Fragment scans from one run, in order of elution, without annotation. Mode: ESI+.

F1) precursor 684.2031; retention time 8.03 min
mz=147.0649; y=2
mz=207.0324; y=3
mz=221.0835; y=6
mz=266.9997; y=3
mz=281.0521; y=3
mz=295.1036; y=1
mz=341.0190; y=21
mz=355.0715; y=14
mz=400.9892; y=2
mz=429.0879; y=32
mz=684.2028; y=100

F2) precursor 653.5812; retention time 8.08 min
mz=59.0628; y=100
mz=297.2745; y=11
mz=298.2791; y=19
mz=311.2945; y=45
mz=312.2903; y=15
mz=355.2856; y=30
mz=355.3114; y=14
mz=356.2830; y=30
mz=356.2950; y=24
mz=379.2763; y=17
mz=380.2812; y=53
mz=382.3087; y=17
mz=407.3212; y=9
mz=408.3245; y=22
mz=436.3545; y=9
mz=520.4584; y=24
mz=548.4703; y=20
mz=576.4960; y=21
mz=576.5204; y=10
mz=618.5290; y=27
mz=618.5606; y=27
mz=635.6047; y=16

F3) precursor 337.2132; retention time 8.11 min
mz=59.0632; y=100
mz=279.0977; y=7
mz=337.2117; y=47

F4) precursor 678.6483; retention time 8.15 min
mz=59.0630; y=9
mz=184.0719; y=3
mz=280.2610; y=3
mz=291.2365; y=4
mz=370.3603; y=4
mz=379.2846; y=22
mz=381.2992; y=27
mz=383.3163; y=8
mz=407.3185; y=5
mz=435.3489; y=7
mz=440.3941; y=3
mz=461.3678; y=9
mz=489.3931; y=5
mz=545.4531; y=3
mz=573.4899; y=7
mz=580.5367; y=9
mz=601.5219; y=19
mz=660.6432; y=3
mz=661.4771; y=6
mz=661.5632; y=3
mz=676.3969; y=3
mz=678.6429; y=100

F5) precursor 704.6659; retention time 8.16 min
mz=59.0622; y=7
mz=184.0727; y=24
mz=185.0741; y=5
mz=317.2120; y=3
mz=318.2072; y=2
mz=335.2188; y=4
mz=336.2255; y=3
mz=369.3525; y=7
mz=370.3557; y=10
mz=628.6080; y=4
mz=644.5287; y=1
mz=672.5207; y=1
mz=686.5444; y=1
mz=686.5714; y=3
mz=704.6641; y=100

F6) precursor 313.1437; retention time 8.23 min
mz=91.0553; y=93
mz=149.0233; y=100
mz=205.0810; y=27
mz=239.0682; y=17
mz=313.1415; y=33

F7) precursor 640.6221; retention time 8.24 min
mz=264.2705; y=4
mz=282.2783; y=4
mz=300.2929; y=3
mz=318.2992; y=3
mz=340.2967; y=3
mz=341.2964; y=3
mz=604.5894; y=2
mz=604.6105; y=3
mz=605.5400; y=36
mz=622.6141; y=42
mz=640.6168; y=100

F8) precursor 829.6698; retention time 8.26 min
mz=184.0725; y=84
mz=185.0755; y=16
mz=186.0761; y=6
mz=264.2693; y=6
mz=619.6204; y=4
mz=631.6190; y=23
mz=648.6290; y=5
mz=649.6305; y=29
mz=667.6340; y=6
mz=776.5991; y=9
mz=811.6825; y=100
mz=823.6676; y=34

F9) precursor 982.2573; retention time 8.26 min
mz=223.0632; y=1
mz=266.9985; y=1
mz=281.0515; y=3
mz=297.0818; y=2
mz=341.0176; y=4
mz=355.0683; y=14
mz=371.1009; y=16
mz=429.0870; y=7
mz=445.1195; y=12
mz=503.1085; y=2
mz=519.1408; y=3
mz=982.2579; y=100

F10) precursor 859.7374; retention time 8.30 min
mz=184.0724; y=16
mz=801.6793; y=100
mz=859.7263; y=23

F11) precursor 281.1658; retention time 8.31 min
mz=121.0295; y=8
mz=123.0322; y=5
mz=149.0228; y=59
mz=150.0266; y=90
mz=151.0281; y=100
mz=205.0854; y=4
mz=206.0893; y=13
mz=207.0925; y=21
mz=281.1631; y=33

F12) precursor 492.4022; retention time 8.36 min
mz=102.1282; y=100
mz=391.2788; y=19
mz=492.4030; y=80

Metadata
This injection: run type: standard; material: pooled human plasma standard; method: QTOF positive mode
Project: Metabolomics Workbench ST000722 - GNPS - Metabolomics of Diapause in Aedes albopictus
